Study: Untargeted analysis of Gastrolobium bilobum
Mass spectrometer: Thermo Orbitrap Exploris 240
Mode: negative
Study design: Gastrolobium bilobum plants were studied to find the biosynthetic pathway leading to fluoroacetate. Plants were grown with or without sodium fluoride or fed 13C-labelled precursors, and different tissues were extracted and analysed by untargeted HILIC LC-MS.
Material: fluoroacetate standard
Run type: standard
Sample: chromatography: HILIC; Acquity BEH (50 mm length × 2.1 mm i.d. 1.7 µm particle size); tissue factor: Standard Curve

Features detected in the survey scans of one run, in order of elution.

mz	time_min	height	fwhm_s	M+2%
79.0176	0.37	4.0e4	8	-
216.8766	0.37	3.7e4	1	-
359.0262	0.37	3.2e4	1	-
185.9625	0.37	3.1e4	1	-
227.0611	0.37	2.8e4	5	-
317.8305	0.37	2.6e4	6	-
349.9162	0.37	2.5e4	1	-
103.0037	0.37	2.3e4	1	-
153.8686	0.37	2.1e5	11	-
304.0860	0.37	1.9e5	2	-
214.8800	0.37	1.6e5	4	-
194.8557	0.37	1.4e5	4	-
155.8656	0.37	1.3e5	12	-
246.9274	0.37	8.7e4	2	-
333.8996	0.37	6.8e4	2	-
195.8553	0.37	5.1e4	1	-
240.9020	0.37	4.4e4	2	-
63.9926	0.37	3.6e4	2	-
387.0212	0.37	3.2e4	2	-
224.8269	0.37	3.1e4	1	-
401.8996	0.37	2.8e4	2	-
225.9780	0.37	2.8e4	4	-
316.9213	0.38	1.2e5	2	-
197.8521	0.38	5.2e4	3	-
202.9290	0.38	5.2e4	2	-
255.8831	0.38	4.2e4	2	-
220.9269	0.38	3.4e4	4	-
321.1668	0.38	3.3e4	1	-
186.9055	0.38	2.5e4	1	-
215.8768	0.38	5.7e4	3	-
250.9198	0.38	3.6e4	5	-
185.9474	0.38	2.6e4	1	-
356.1718	0.38	2.6e4	4	-
247.9175	0.38	4.5e4	2	-
258.1711	0.38	4.1e4	1	-
216.0879	0.38	2.5e4	3	-
240.8903	0.38	2.5e4	2	-
147.9630	0.38	2.4e4	6	-
316.9094	0.38	1.6e5	14	-
316.7392	0.38	3.5e4	4	-
288.9144	0.38	2.7e4	4	-
183.9919	0.38	2.4e4	1	-
187.8610	0.39	1.1e5	5	-
183.0663	0.39	8.7e4	2	-
160.0377	0.39	3.4e4	4	-
218.8765	0.39	3.2e4	5	-
173.8288	0.39	4.3e4	3	-
197.8899	0.39	3.4e4	7	-
130.9922	0.39	3.3e4	1	-
187.0612	0.39	3.0e4	2	-
132.8679	0.39	1.5e5	10	-
323.1321	0.39	3.6e4	1	-
160.8421	0.39	3.5e4	5	-
156.0183	0.39	3.4e4	22	-
188.9498	0.39	2.6e4	1	-
306.1418	0.39	4.9e4	1	-
355.0832	0.39	2.4e4	3	-
134.8652	0.40	1.1e5	9	-
215.0924	0.40	6.4e4	1	-
313.9309	0.40	3.0e4	2	-
170.8333	0.40	3.0e4	4	-
97.9649	0.40	2.7e4	2	-
120.0316	0.40	1.4e5	9	-
66.0098	0.40	7.9e4	7	-
175.9812	0.40	7.0e4	4	-
203.0737	0.40	3.1e4	8	-
201.0769	0.40	6.5e4	2	-
68.9958	0.40	6.2e4	3	-
269.1313	0.40	3.5e4	1	-
162.8391	0.40	3.3e4	3	-
207.9187	0.40	5.0e4	5	-
147.9272	0.40	2.3e4	1	-
261.0780	0.40	1.1e5	1	-
435.1879	0.40	8.9e4	1	-
256.0860	0.40	6.8e4	1	-
189.8579	0.40	6.7e4	5	-
293.0158	0.41	5.8e4	1	-
251.0491	0.41	4.5e4	1	-
408.1691	0.41	3.4e4	1	-
314.1393	0.41	4.9e4	1	-
294.0420	0.41	4.1e4	1	-
234.0343	0.41	3.7e4	7	-
159.9192	0.41	3.3e4	2	-
147.0186	0.41	2.4e4	6	-
346.0559	0.41	2.4e4	1	-
520.1655	0.41	2.3e4	1	-
363.0457	0.41	4.6e4	1	-
163.8974	0.41	4.5e4	2	-
262.9077	0.41	3.3e4	6	-
197.8079	0.41	1.3e5	6	-
265.1480	0.41	4.8e4	2	-
207.0698	0.41	4.6e4	2	-
315.8335	0.41	4.2e4	7	-
159.8869	0.41	3.3e4	3	-
359.0261	0.41	2.6e4	3	-
163.9121	0.41	2.5e4	2	-
224.8270	0.41	2.4e4	1	-
216.9445	0.41	2.3e4	1	-
145.0507	0.42	6.6e4	2	-
226.9092	0.42	3.7e4	4	-
332.8955	0.42	3.5e4	3	-
154.8688	0.42	3.0e4	4	-
328.8498	0.42	2.6e4	4	-
136.8630	0.42	6.3e4	4	-
244.9762	0.42	3.4e4	2	-
157.8628	0.42	2.9e4	3	-
387.0212	0.42	2.8e4	1	-
266.9122	0.42	2.5e4	1	-
129.9364	0.42	9.4e4	21	-
216.8806	0.42	4.6e4	2	-
362.0446	0.42	3.3e4	1	-
171.0121	0.42	2.4e4	1	-
277.0669	0.42	8.8e4	8	-
240.8903	0.42	2.6e4	2	-
213.9110	0.43	3.1e4	5	-
100.9277	0.43	2.8e4	8	-
206.9216	0.43	3.4e4	4	-
244.8488	0.43	3.1e4	4	-
332.0073	0.43	2.8e4	5	-
352.9922	0.43	2.4e4	2	-
82.9719	0.43	3.6e4	12	-
174.9263	0.43	2.7e4	2	-
150.8896	0.44	3.8e4	4	-
289.9021	0.44	4.9e4	6	-
184.9843	0.44	3.8e4	2	-
270.1711	0.44	2.6e4	2	-
250.0481	0.45	3.4e4	3	-
316.7392	0.45	2.4e4	1	-
160.9184	0.45	5.3e4	9	-
201.0769	0.45	5.1e4	1	-
96.0203	0.45	3.0e4	11	-
97.9650	0.45	2.7e4	3	-
312.1723	0.45	2.5e4	4	-
316.8905	0.45	2.8e4	3	-
160.9356	0.46	4.0e4	5	-
174.0019	0.46	2.8e4	5	-
217.8539	0.46	2.3e4	4	-
121.9441	0.47	6.6e4	6	-
129.0193	0.47	3.1e4	2	-
294.8311	0.47	2.4e4	5	-
455.1384	0.47	3.4e4	2	-
399.8439	0.47	2.4e4	3	-
100.9292	0.48	3.3e4	2	-
121.0394	0.48	3.1e4	5	-
173.0456	0.48	2.8e4	4	-
177.9131	0.48	2.4e4	1	-
258.1710	0.48	2.4e4	2	-
202.9064	0.48	3.6e4	5	-
216.0879	0.48	3.9e4	3	-
288.9145	0.48	2.7e4	1	-
449.1502	0.49	9.2e4	3	-
188.9497	0.49	9.0e4	2	-
316.9480	0.49	3.6e4	2	-
118.0159	0.49	2.5e4	1	-
447.1346	0.49	4.7e4	3	-
97.9650	0.50	2.8e4	6	-
246.9276	0.50	2.5e4	1	-
119.9470	0.50	2.1e5	9	-
153.8686	0.50	1.3e5	7	-
174.8872	0.50	4.1e4	6	-
119.9244	0.50	3.4e4	8	-
172.8304	0.50	3.1e4	4	-
68.0016	0.50	1.1e5	1	-
284.8413	0.50	3.2e4	2	-
203.0744	0.50	2.3e4	13	-
144.9159	0.50	3.8e4	4	-
206.9218	0.50	2.8e4	2	-
140.9861	0.51	2.8e4	10	-
133.9917	0.51	2.7e4	3	-
135.0424	0.51	3.5e4	2	-
217.8539	0.51	2.7e4	5	-
298.1567	0.51	2.3e4	2	-
155.8742	0.51	3.6e4	10	-
173.0457	0.51	2.4e4	1	-
273.8828	0.51	2.3e4	2	-
312.8362	0.52	1.4e5	29	-
227.0600	0.52	3.7e4	3	-
100.9292	0.52	3.9e4	3	-
101.9809	0.52	2.9e4	2	-
262.9761	0.52	2.9e4	8	-
144.9159	0.52	3.5e4	2	-
236.8306	0.52	2.7e4	4	-
118.9268	0.52	2.9e4	29	-
92.9280	0.53	5.4e4	14	-
134.0347	0.53	2.9e4	13	-
348.9074	0.53	7.1e4	18	-
265.9723	0.53	2.9e4	1	-
192.8406	0.53	2.4e4	6	-
200.8589	0.53	7.1e4	14	-
145.0506	0.53	2.4e4	1	-
284.8412	0.54	2.7e4	10	-
306.9191	0.54	2.7e4	1	-
300.9203	0.54	2.3e4	6	-
335.8917	0.54	2.3e4	2	-
289.8905	0.54	4.7e4	7	-
202.8822	0.54	4.1e4	9	-
207.0696	0.54	2.3e4	3	-
316.9479	0.54	3.8e4	5	-
100.9293	0.54	3.4e4	9	-
82.0285	0.55	2.8e4	1	-
399.8443	0.55	2.6e4	3	-
184.9159	0.55	3.2e4	7	-
223.9084	0.55	3.2e4	21	-
227.0571	0.56	4.1e4	1	-
265.9506	0.56	3.4e4	6	-
144.9158	0.56	2.7e4	1	-
360.0021	0.56	2.4e4	5	-
135.9210	0.56	2.5e4	4	-
294.8310	0.56	2.5e4	5	-
218.9634	0.56	2.4e4	5	-
120.0316	0.56	1.4e5	8	-
66.0098	0.56	8.5e4	3	-
157.0118	0.56	2.7e4	8	-
356.1603	0.57	8.2e4	34	-
192.9114	0.57	2.9e4	13	-
131.0350	0.57	5.5e4	2	-
216.0126	0.57	2.4e4	2	-
230.9603	0.57	4.7e4	2	-
197.8522	0.57	2.6e4	3	-
238.9318	0.58	3.9e4	14	-
177.9131	0.58	2.3e4	3	-
379.1565	0.58	2.6e4	5	-
201.0768	0.58	3.8e4	3	-
173.0455	0.58	2.3e4	4	-
157.9009	0.59	8.3e4	39	-
227.0545	0.59	4.0e4	3	-
144.9160	0.59	3.2e4	8	-
118.0159	0.59	2.6e4	6	-
468.1673	0.59	2.3e4	4	-
170.9442	0.59	3.0e4	5	-
305.2158	0.59	2.4e4	6	-
144.9919	0.60	2.5e4	9	-
298.1566	0.60	2.5e4	3	-
280.8984	0.60	3.6e4	9	-
202.9062	0.60	2.9e4	2	-
247.9176	0.60	2.4e4	3	-
134.0347	0.60	3.3e4	2	-
145.0393	0.60	3.2e4	2	-
291.8572	0.61	3.4e4	6	-
97.9650	0.61	2.5e4	1	-
94.9250	0.61	4.0e4	18	-
140.9861	0.61	2.8e4	5	-
206.9217	0.61	2.8e4	4	-
468.1674	0.61	2.7e4	3	-
155.8741	0.62	3.2e4	7	-
174.9263	0.62	2.7e4	2	-
134.0472	0.62	2.4e4	3	-
112.0152	0.63	3.0e4	4	-
174.0020	0.63	2.8e4	7	-
147.0187	0.63	2.7e4	4	-
82.0285	0.63	2.8e4	2	-
187.0612	0.63	6.0e4	2	-
218.9635	0.63	2.8e4	1	-
247.9176	0.63	2.7e4	1	-
449.1501	0.63	7.9e4	4	-
209.0854	0.63	3.8e4	2	-
187.0977	0.63	2.6e4	6	-
202.9063	0.63	2.5e4	4	-
131.0350	0.64	3.2e4	3	-
230.9604	0.64	3.5e4	2	-
204.9318	0.64	3.0e4	5	-
199.8508	0.64	2.7e4	5	-
396.1464	0.64	2.5e4	2	-
83.9310	0.64	2.5e4	4	-
317.1120	0.65	2.7e4	1	-
227.0548	0.66	4.1e4	2	-
262.9760	0.66	3.6e4	2	-
227.9066	0.66	2.4e4	4	-
90.9998	0.66	2.4e5	1	-
360.0022	0.66	2.8e4	1	-
135.0425	0.67	4.6e4	1	-
244.8488	0.67	3.6e4	2	-
181.0718	0.67	3.3e4	3	-
134.0473	0.67	2.4e4	6	-
250.0479	0.67	2.4e4	6	-
157.0117	0.67	2.3e4	5	-
242.1763	0.68	3.3e4	5	-
367.9064	0.68	3.1e4	28	-
97.9650	0.68	2.8e4	7	-
305.2157	0.68	2.4e4	1	-
121.0394	0.68	2.4e4	1	-
384.1919	0.68	7.9e4	37	-
147.9274	0.68	2.3e4	2	-
145.0507	0.69	4.2e4	4	-
216.0879	0.69	2.4e4	4	-
289.9019	0.69	2.8e4	11	-
265.9722	0.69	2.3e4	5	-
174.0020	0.69	3.0e4	4	-
468.1671	0.69	2.8e4	1	-
220.8985	0.70	2.3e4	3	-
134.0347	0.70	3.0e4	6	-
244.9763	0.70	2.8e4	3	-
118.0159	0.70	2.8e4	3	-
206.9217	0.70	2.7e4	5	-
195.8109	0.70	2.6e4	9	-
122.0234	0.70	2.5e4	2	-
197.8522	0.71	3.4e4	4	-
203.0749	0.71	2.6e4	10	-
163.9857	0.71	2.4e4	2	-
317.8307	0.71	2.4e4	2	-
316.9207	0.71	2.6e4	4	-
147.9630	0.71	2.4e4	6	-
68.0016	0.72	1.0e5	2	-
65.0145	0.72	2.9e4	2	-
112.0153	0.72	2.5e4	3	-
137.0357	0.72	3.5e4	3	-
187.8611	0.72	3.0e4	6	-
202.9290	0.72	2.6e4	7	-
468.1670	0.72	2.8e4	1	-
440.1359	0.73	3.9e4	12	-
237.9500	0.73	3.3e4	3	-
192.8406	0.73	2.6e4	10	-
120.0316	0.73	1.6e5	3	-
229.9526	0.73	3.5e4	1	-
96.0203	0.73	3.4e4	8	-
184.9159	0.73	2.5e4	13	-
234.0344	0.74	2.7e4	19	-
332.8953	0.74	2.3e4	3	-
286.8838	0.74	2.5e4	3	-
227.0611	0.74	3.5e4	2	-
144.9160	0.75	3.4e4	6	-
144.9919	0.75	3.0e4	6	-
245.8947	0.75	5.1e4	5	-
304.0860	0.75	3.7e4	10	-
100.9293	0.75	3.4e4	7	-
314.9299	0.75	2.8e4	1	-
399.8439	0.75	2.7e4	2	-
192.9114	0.75	2.4e4	2	-
254.9058	0.75	2.3e4	1	-
286.9121	0.76	4.2e4	3	-
332.8834	0.76	2.3e4	2	-
135.9711	0.76	2.5e4	2	-
265.9120	0.76	3.6e4	2	-
206.9217	0.76	2.8e4	6	-
207.9188	0.76	3.5e4	10	-
349.9116	0.76	3.0e4	2	-
360.0021	0.76	2.9e4	2	-
329.8104	0.76	2.8e4	1	-
333.9380	0.76	2.6e4	5	-
334.8917	0.77	3.8e4	3	-
300.9200	0.77	2.5e4	4	-
202.9290	0.77	3.0e4	3	-
192.8406	0.77	2.4e4	6	-
332.8953	0.78	2.3e4	2	-
113.9263	0.78	2.5e4	1	-
173.0456	0.78	2.9e4	6	-
246.9275	0.78	2.9e4	3	-
82.0285	0.78	2.5e4	2	-
316.9207	0.78	2.3e4	2	-
449.1502	0.78	3.3e4	4	-
328.8103	0.79	9.4e4	32	-
172.9580	0.79	2.4e4	1	-
291.2000	0.79	3.6e4	2	-
305.8761	0.79	2.6e4	8	-
213.9371	0.79	2.5e4	13	-
265.9506	0.79	3.7e4	17	-
227.0563	0.80	4.4e4	7	-
238.9317	0.80	2.8e4	11	-
118.9307	0.80	2.6e4	3	-
284.8415	0.80	2.5e4	2	-
316.7392	0.80	2.4e4	2	-
196.9470	0.80	2.9e4	9	-
199.8507	0.80	2.8e4	8	-
195.8109	0.81	2.3e4	2	-
316.9205	0.81	2.4e4	2	-
202.9290	0.81	2.3e4	1	-
277.0669	0.81	4.7e4	19	-
101.9414	0.81	2.7e4	13	-
97.9650	0.81	2.7e4	11	-
157.0118	0.81	2.5e4	6	-
168.8362	0.81	2.4e4	4	-
82.0285	0.82	2.3e4	3	-
280.8985	0.82	2.7e4	11	-
216.8805	0.82	2.4e4	6	-
78.9189	0.82	3.5e4	1	-
172.9579	0.82	2.6e4	5	-
180.8421	0.83	5.5e4	3	-
227.0545	0.83	3.9e4	1	-
213.7840	0.83	3.4e4	4	-
170.9442	0.83	2.6e4	12	-
177.0922	0.83	2.5e4	5	-
121.0394	0.83	2.5e4	4	-
178.8441	0.83	4.6e4	4	-
379.1567	0.83	2.3e4	3	-
144.9919	0.83	2.3e4	5	-
165.8945	0.84	3.1e4	4	-
192.9289	0.84	2.4e4	5	-
83.9310	0.84	2.3e4	5	-
161.0456	0.84	2.8e4	6	-
122.0235	0.84	2.4e4	2	-
121.0156	0.84	2.3e4	1	-
178.8152	0.85	4.9e4	3	-
227.0592	0.85	3.9e4	2	-
215.7816	0.85	2.7e4	4	-
349.9113	0.85	2.6e4	2	-
119.9470	0.85	2.0e5	9	-
329.8105	0.85	2.7e4	7	-
176.8173	0.85	2.9e4	3	-
396.1461	0.85	2.5e4	1	-
314.8787	0.85	3.3e4	7	-
